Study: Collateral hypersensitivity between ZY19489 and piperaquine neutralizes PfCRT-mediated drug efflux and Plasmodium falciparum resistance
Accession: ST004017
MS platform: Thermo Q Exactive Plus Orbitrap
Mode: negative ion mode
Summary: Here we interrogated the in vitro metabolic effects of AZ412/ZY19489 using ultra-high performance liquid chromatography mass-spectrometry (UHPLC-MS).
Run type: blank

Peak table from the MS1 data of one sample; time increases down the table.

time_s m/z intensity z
762 245.035 2.4e5 1
762 327.038 5.3e4 -
762 201.026 4.4e4 -
763 115.004 4.6e4 -
765 203.035 4.6e4 -
767 147.047 7.4e4 -
767 244.192 4.7e4 -
768 200.166 1.1e5 -
769 179.015 7.7e4 -
774 191.093 4.2e5 -
774 161.082 5.8e4 -
775 159.030 5.4e4 -
777 131.035 8.3e4 -
784 219.088 1.7e5 -
786 305.024 1.7e5 -
789 187.062 1.2e5 -
789 161.046 5.1e4 -
790 194.031 1.3e5 -
792 147.030 1.1e5 -
793 173.046 4.6e4 -
794 244.156 7.3e4 -
794 217.109 6.1e4 -
796 258.208 9.1e4 1
797 147.067 7.5e4 -
799 219.088 1.5e5 -
799 133.015 1.4e5 -
799 202.109 1.3e5 1
799 262.130 7.5e4 1
802 112.041 8.7e4 -
803 217.069 5.8e4 -
804 218.065 1.2e5 -
806 145.051 3.5e5 1
806 168.067 7.0e4 -
806 203.035 4.8e4 -
807 117.056 2.0e5 1
808 228.197 2.6e5 -
809 131.035 1.1e5 -
809 171.067 8.3e4 -
809 219.031 5.5e4 -
811 193.031 4.4e4 -
